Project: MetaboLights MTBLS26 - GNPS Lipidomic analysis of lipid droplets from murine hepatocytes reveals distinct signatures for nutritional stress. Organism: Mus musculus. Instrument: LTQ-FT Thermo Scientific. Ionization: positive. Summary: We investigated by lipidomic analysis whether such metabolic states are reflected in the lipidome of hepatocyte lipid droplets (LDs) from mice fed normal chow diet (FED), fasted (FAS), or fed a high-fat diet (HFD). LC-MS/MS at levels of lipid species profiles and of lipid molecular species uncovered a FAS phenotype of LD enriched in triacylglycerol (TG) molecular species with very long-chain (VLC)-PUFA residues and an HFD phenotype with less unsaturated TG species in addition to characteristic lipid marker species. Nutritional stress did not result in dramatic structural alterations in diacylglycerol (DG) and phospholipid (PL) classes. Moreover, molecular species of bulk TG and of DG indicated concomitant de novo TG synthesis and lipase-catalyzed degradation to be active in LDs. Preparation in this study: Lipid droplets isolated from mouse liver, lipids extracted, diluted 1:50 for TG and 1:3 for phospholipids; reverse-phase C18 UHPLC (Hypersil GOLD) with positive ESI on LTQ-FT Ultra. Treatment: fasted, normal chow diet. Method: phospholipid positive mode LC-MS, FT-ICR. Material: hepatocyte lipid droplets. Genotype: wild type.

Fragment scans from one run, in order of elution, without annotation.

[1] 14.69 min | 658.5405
269.2085, int 0.04 / 287.2811, int 0.07 / 311.3006, int 0.03 / 337.2256, int 0.67 / 339.3253, int 0.04 / 361.1646, int 0.09 / 623.4089, int 0.23 / 641.4080, int 1.00 / 641.9403, int 0.06

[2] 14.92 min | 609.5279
181.1298, int 0.12 / 282.2693, int 0.43 / 337.0156, int 0.23 / 338.3819, int 0.14 / 545.7642, int 0.13 / 550.9019, int 0.30 / 565.6745, int 0.15 / 574.4451, int 1.00 / 590.8618, int 0.17 / 591.7604, int 0.45 / 592.4641, int 0.86

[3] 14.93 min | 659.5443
263.3250, int 0.08 / 264.9590, int 0.08 / 302.9825, int 0.40 / 305.1568, int 0.31 / 337.1391, int 0.20 / 338.2714, int 0.72 / 377.0403, int 0.11 / 416.0423, int 0.11 / 516.7155, int 0.20 / 532.4059, int 0.09 / 598.8159, int 0.09 / 641.8673, int 0.45 / 642.6480, int 1.00

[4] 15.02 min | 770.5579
341.4085, int 0.04 / 342.2717, int 0.05 / 627.4290, int 0.13 / 628.4961, int 0.76 / 629.4107, int 1.00

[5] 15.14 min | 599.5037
145.0687, int 0.07 / 147.1826, int 0.09 / 149.1202, int 0.12 / 159.1864, int 0.06 / 161.1432, int 0.16 / 163.0832, int 0.16 / 173.1233, int 0.07 / 175.1721, int 0.14 / 177.1098, int 0.10 / 189.1250, int 0.11 / 203.2145, int 0.09 / 243.2401, int 0.09 / 245.1751, int 0.31 / 249.1589, int 0.09 / 261.2480, int 0.07 / 263.1639, int 0.58 / 301.1564, int 0.09 / 317.2489, int 0.23 / 319.2057, int 1.00 / 335.1965, int 0.09 / 337.2168, int 0.54 / 339.2006, int 0.10 / 437.3094, int 0.06 / 438.2800, int 0.08 / 507.4134, int 0.24 / 525.3868, int 0.45 / 543.3864, int 0.39 / 581.4719, int 0.12

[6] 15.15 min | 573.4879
135.1268, int 0.25 / 147.0741, int 0.18 / 149.1063, int 0.27 / 161.2076, int 0.17 / 163.0960, int 0.27 / 173.1355, int 0.17 / 175.1209, int 0.25 / 177.0974, int 0.19 / 187.1019, int 0.13 / 189.1094, int 0.18 / 217.1275, int 0.13 / 219.1620, int 0.25 / 235.1543, int 0.13 / 237.1465, int 0.64 / 245.1812, int 0.40 / 261.3031, int 0.15 / 263.1787, int 0.70 / 311.2097, int 0.62 / 313.1865, int 0.29 / 317.2086, int 0.23 / 319.2219, int 0.93 / 335.2367, int 0.15 / 337.2469, int 0.57 / 339.1983, int 0.29 / 481.3367, int 0.41 / 499.3969, int 1.00 / 517.3694, int 0.91 / 555.4380, int 0.19

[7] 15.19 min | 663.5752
327.2443, int 0.16 / 337.2490, int 0.05 / 351.1934, int 0.07 / 359.2174, int 0.11 / 383.2084, int 0.18 / 407.1827, int 0.09 / 495.2369, int 0.03 / 551.2202, int 0.28 / 606.5756, int 0.04 / 607.2631, int 1.00

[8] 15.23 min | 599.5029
145.0749, int 0.11 / 147.0894, int 0.10 / 149.0883, int 0.16 / 161.0843, int 0.13 / 163.0857, int 0.16 / 171.0779, int 0.06 / 173.1560, int 0.07 / 175.1497, int 0.21 / 177.1883, int 0.11 / 189.1250, int 0.09 / 201.0889, int 0.10 / 243.2559, int 0.07 / 245.1357, int 0.35 / 249.1623, int 0.07 / 261.1858, int 0.06 / 263.2835, int 0.58 / 301.2610, int 0.12 / 317.2134, int 0.23 / 319.2068, int 1.00 / 335.2437, int 0.09 / 337.2275, int 0.63 / 339.2284, int 0.15 / 437.3130, int 0.06 / 438.2997, int 0.09 / 507.4235, int 0.20 / 525.3837, int 0.41 / 543.3455, int 0.46 / 581.4850, int 0.15

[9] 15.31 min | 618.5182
261.1992, int 0.04 / 317.2354, int 0.03 / 339.2670, int 0.04 / 359.2538, int 0.03 / 373.2893, int 0.03 / 387.3199, int 0.03 / 491.3971, int 0.05 / 492.3456, int 0.03 / 505.2937, int 0.08 / 506.3283, int 0.07 / 507.4441, int 0.04 / 508.4130, int 0.04 / 519.3427, int 0.09 / 520.3793, int 0.07 / 525.4266, int 0.20 / 526.4374, int 0.18 / 533.2753, int 0.07 / 534.3875, int 0.05 / 543.4039, int 0.13 / 544.4177, int 0.12 / 547.4120, int 0.04 / 548.4006, int 0.04 / 561.4762, int 0.04 / 562.4641, int 0.04 / 581.4155, int 0.04 / 582.4619, int 0.04 / 599.4578, int 0.95 / 600.4453, int 1.00

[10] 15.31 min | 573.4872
135.1255, int 0.30 / 145.0817, int 0.15 / 147.0929, int 0.17 / 149.1092, int 0.31 / 161.1208, int 0.21 / 163.1381, int 0.26 / 173.0959, int 0.14 / 175.1452, int 0.27 / 189.2265, int 0.13 / 219.1525, int 0.26 / 235.2504, int 0.17 / 237.1904, int 0.59 / 243.1559, int 0.27 / 245.1764, int 0.34 / 261.1658, int 0.25 / 263.1768, int 0.63 / 311.2158, int 0.70 / 313.2077, int 0.76 / 317.2340, int 0.41 / 319.2360, int 0.88 / 335.2348, int 0.13 / 337.2325, int 0.61 / 339.2144, int 0.33 / 475.4677, int 0.14 / 481.3857, int 0.45 / 499.4119, int 1.00 / 517.3696, int 0.98 / 555.4227, int 0.24

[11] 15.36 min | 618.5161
261.1539, int 0.03 / 317.2308, int 0.03 / 339.2233, int 0.04 / 491.3091, int 0.05 / 492.3311, int 0.04 / 505.3718, int 0.08 / 506.4165, int 0.06 / 507.4228, int 0.04 / 508.4088, int 0.04 / 519.3953, int 0.08 / 520.3898, int 0.08 / 525.4326, int 0.18 / 526.4241, int 0.17 / 533.3687, int 0.08 / 534.3475, int 0.05 / 543.4128, int 0.11 / 544.4208, int 0.14 / 547.4083, int 0.03 / 548.4339, int 0.03 / 561.4457, int 0.04 / 562.4167, int 0.04 / 582.5092, int 0.04 / 599.4331, int 0.89 / 600.4325, int 1.00

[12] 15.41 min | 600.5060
145.0886, int 0.10 / 147.0939, int 0.11 / 149.0929, int 0.14 / 159.1356, int 0.09 / 161.1091, int 0.16 / 163.1200, int 0.20 / 175.1438, int 0.22 / 177.1391, int 0.14 / 189.1152, int 0.11 / 199.1138, int 0.09 / 243.1821, int 0.09 / 245.1992, int 0.34 / 249.1410, int 0.09 / 263.1873, int 0.73 / 264.1539, int 0.14 / 301.1690, int 0.11 / 317.2486, int 0.21 / 319.2148, int 1.00 / 320.2178, int 0.24 / 337.1774, int 0.45 / 338.2365, int 0.16 / 339.2316, int 0.14 / 507.4001, int 0.20 / 508.4667, int 0.17 / 525.3897, int 0.29 / 526.3995, int 0.25 / 543.4199, int 0.35 / 544.4307, int 0.25

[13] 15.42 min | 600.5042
147.0757, int 0.13 / 149.1323, int 0.17 / 161.0979, int 0.18 / 163.0887, int 0.21 / 175.1802, int 0.19 / 177.1163, int 0.10 / 189.1201, int 0.14 / 245.1937, int 0.35 / 246.1985, int 0.10 / 261.1894, int 0.10 / 263.1768, int 0.65 / 264.1483, int 0.21 / 301.2192, int 0.10 / 317.2224, int 0.20 / 318.2939, int 0.10 / 319.2300, int 1.00 / 320.2188, int 0.28 / 335.2061, int 0.10 / 337.2209, int 0.45 / 338.2249, int 0.19 / 339.1818, int 0.16 / 507.3726, int 0.21 / 508.3992, int 0.17 / 525.4073, int 0.33 / 526.4041, int 0.30 / 543.3995, int 0.40 / 544.4410, int 0.25 / 582.4013, int 0.10

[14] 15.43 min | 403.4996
120.9565, int 0.04 / 135.0005, int 0.04 / 171.1721, int 0.05 / 203.1798, int 0.04 / 205.2357, int 0.03 / 215.2287, int 0.03 / 217.1736, int 0.06 / 225.2045, int 0.04 / 247.2719, int 0.12 / 249.2407, int 0.08 / 261.2150, int 0.17 / 291.1103, int 0.19 / 293.1274, int 0.05 / 305.3484, int 0.10 / 311.2570, int 0.38 / 329.2830, int 0.27 / 333.2692, int 0.11 / 339.3448, int 0.11 / 347.3260, int 0.15 / 349.1797, int 0.03 / 357.4060, int 0.04 / 361.3664, int 0.07 / 367.1573, int 0.22 / 385.3736, int 1.00

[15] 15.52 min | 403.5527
145.1592, int 0.19 / 149.1487, int 0.12 / 159.2058, int 0.13 / 171.1686, int 0.09 / 185.0733, int 0.12 / 190.9956, int 0.10 / 193.2100, int 0.07 / 201.1314, int 0.06 / 209.0934, int 0.09 / 213.1811, int 0.07 / 237.0421, int 0.06 / 242.9129, int 0.09 / 261.0036, int 0.14 / 263.3209, int 0.06 / 269.3183, int 0.17 / 275.3155, int 0.11 / 277.1756, int 0.10 / 279.2340, int 0.06 / 287.1851, int 0.16 / 293.2308, int 0.14 / 305.2711, int 0.20 / 311.3101, int 1.00 / 329.2967, int 0.41 / 333.2598, int 0.26 / 347.2288, int 0.28 / 361.3569, int 0.15 / 367.3421, int 0.34 / 385.2956, int 0.82

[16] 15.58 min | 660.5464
293.1459, int 0.03 / 294.2302, int 0.05 / 295.2321, int 0.04 / 311.1872, int 0.04 / 312.1906, int 0.06 / 313.1893, int 0.33 / 314.2481, int 0.28 / 315.2524, int 0.24 / 337.2615, int 0.10 / 339.0412, int 0.03 / 387.1732, int 0.04 / 625.4450, int 0.20 / 642.3388, int 0.05 / 643.4053, int 1.00

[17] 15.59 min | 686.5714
239.0340, int 0.05 / 271.1472, int 0.07 / 294.0001, int 0.08 / 311.2832, int 0.19 / 332.3094, int 0.05 / 337.8851, int 0.21 / 341.3372, int 0.13 / 355.4149, int 0.06 / 356.8239, int 0.14 / 358.3228, int 0.09 / 374.2231, int 0.07 / 388.3145, int 0.06 / 404.4424, int 0.13 / 412.3236, int 0.07 / 428.8733, int 0.32 / 486.2600, int 0.14 / 559.4984, int 0.04 / 573.4023, int 0.05 / 669.5648, int 1.00

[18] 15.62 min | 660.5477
294.3213, int 0.04 / 311.2687, int 0.06 / 312.1562, int 0.10 / 313.1971, int 0.27 / 314.2263, int 0.34 / 315.1974, int 0.21 / 337.2506, int 0.08 / 339.2280, int 0.04 / 386.2565, int 0.05 / 387.3336, int 0.06 / 625.4947, int 0.17 / 642.6366, int 0.07 / 643.4419, int 1.00

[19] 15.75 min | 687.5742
208.0000, int 0.07 / 241.0399, int 0.14 / 312.2977, int 0.62 / 331.3120, int 0.17 / 339.3297, int 0.35 / 340.4135, int 0.16 / 341.4149, int 0.14 / 342.2139, int 0.33 / 351.2266, int 0.20 / 379.1818, int 0.08 / 407.2254, int 0.39 / 430.0946, int 0.27 / 431.8147, int 0.20 / 461.6789, int 0.18 / 487.3158, int 0.13 / 619.4073, int 0.14 / 652.6933, int 0.45 / 670.2915, int 1.00 / 670.8102, int 0.54

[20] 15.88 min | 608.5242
313.3259, int 0.07 / 433.1382, int 0.03 / 468.4124, int 0.05 / 496.3219, int 0.15 / 551.3029, int 0.15 / 552.2575, int 1.00

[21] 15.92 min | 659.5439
211.1901, int 0.03 / 228.2427, int 0.03 / 293.1716, int 0.12 / 294.2769, int 0.09 / 311.1825, int 0.17 / 312.1883, int 0.23 / 313.1586, int 1.00 / 314.1866, int 0.92 / 385.2419, int 0.12 / 386.1605, int 0.13 / 624.4263, int 0.16 / 641.9967, int 0.07 / 642.5367, int 0.73

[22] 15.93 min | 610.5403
263.1351, int 0.07 / 311.2954, int 0.09 / 313.1946, int 0.97 / 331.0156, int 0.04 / 337.2006, int 0.56 / 339.3044, int 0.11 / 354.9818, int 0.26 / 575.4484, int 1.00 / 592.4062, int 0.05 / 593.2883, int 0.46

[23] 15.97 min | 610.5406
263.1169, int 0.07 / 311.1983, int 0.10 / 313.2176, int 1.00 / 331.0025, int 0.04 / 337.2181, int 0.57 / 339.2100, int 0.11 / 355.0432, int 0.05 / 575.4138, int 0.94 / 592.7554, int 0.10 / 593.3824, int 0.33

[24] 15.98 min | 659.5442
209.2297, int 0.09 / 215.0920, int 0.04 / 227.2258, int 0.06 / 228.2773, int 0.07 / 284.2971, int 0.06 / 294.3215, int 0.16 / 311.2888, int 0.17 / 312.1370, int 0.24 / 313.3197, int 1.00 / 314.3547, int 0.95 / 320.0008, int 0.07 / 385.1669, int 0.15 / 386.4704, int 0.05 / 451.6775, int 0.04 / 551.1572, int 0.06 / 600.8687, int 0.09 / 624.5221, int 0.13 / 642.5228, int 0.64

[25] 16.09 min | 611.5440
263.1595, int 0.06 / 264.1165, int 0.05 / 311.1684, int 0.06 / 312.1654, int 0.03 / 313.2072, int 0.73 / 314.2101, int 0.57 / 331.0392, int 0.03 / 337.2083, int 0.33 / 338.1943, int 0.37 / 339.3661, int 0.07 / 340.2902, int 0.08 / 355.0871, int 0.10 / 356.0710, int 0.18 / 575.4072, int 0.46 / 576.4182, int 1.00 / 592.6622, int 0.05 / 593.4451, int 0.27 / 594.4356, int 0.43

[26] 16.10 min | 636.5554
313.2536, int 0.09 / 314.2208, int 0.13 / 315.3845, int 0.04 / 337.2113, int 0.22 / 339.2354, int 0.27 / 601.4528, int 0.88 / 618.4689, int 0.12 / 619.3878, int 1.00

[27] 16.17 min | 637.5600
337.2693, int 0.08 / 338.2153, int 0.22 / 338.9903, int 0.03 / 340.3679, int 0.16 / 581.2814, int 0.03 / 602.3930, int 1.00 / 619.6527, int 0.06 / 620.4114, int 0.88

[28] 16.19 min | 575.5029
135.0981, int 0.11 / 137.1501, int 0.05 / 145.0752, int 0.08 / 147.0974, int 0.09 / 149.1071, int 0.19 / 151.1600, int 0.06 / 159.1916, int 0.05 / 161.2010, int 0.10 / 163.1208, int 0.23 / 175.1169, int 0.16 / 177.1299, int 0.09 / 189.1659, int 0.10 / 199.1174, int 0.07 / 221.1949, int 0.06 / 237.1450, int 0.11 / 239.1134, int 0.18 / 245.1915, int 0.31 / 249.2848, int 0.07 / 263.2275, int 0.58 / 265.1506, int 0.17 / 301.2359, int 0.11 / 311.2210, int 0.06 / 313.2328, int 0.90 / 319.1932, int 1.00 / 335.2852, int 0.08 / 339.1451, int 0.08 / 483.4462, int 0.05 / 501.4018, int 0.18

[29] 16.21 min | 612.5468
264.2477, int 0.04 / 311.1961, int 0.03 / 312.0791, int 0.05 / 313.1655, int 0.39 / 314.2165, int 0.54 / 315.2821, int 0.23 / 331.0030, int 0.04 / 332.0448, int 0.03 / 337.2470, int 0.22 / 338.1837, int 0.31 / 339.2813, int 0.14 / 340.2812, int 0.03 / 341.3109, int 0.03 / 355.0333, int 0.17 / 356.0307, int 0.08 / 356.9766, int 0.23 / 451.3407, int 0.04 / 575.4279, int 0.03 / 576.4454, int 1.00 / 577.4198, int 0.73 / 593.3917, int 0.04 / 594.3298, int 0.36 / 595.4457, int 0.31

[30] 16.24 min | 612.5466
264.2466, int 0.04 / 313.2185, int 0.43 / 314.2465, int 0.67 / 315.3081, int 0.39 / 331.9145, int 0.03 / 337.2992, int 0.26 / 338.2551, int 0.42 / 339.2899, int 0.27 / 354.9780, int 0.11 / 356.1518, int 0.07 / 356.9709, int 0.17 / 451.2155, int 0.09 / 576.4857, int 0.61 / 577.5197, int 1.00 / 593.4797, int 0.06 / 594.3736, int 0.18 / 595.4005, int 0.59
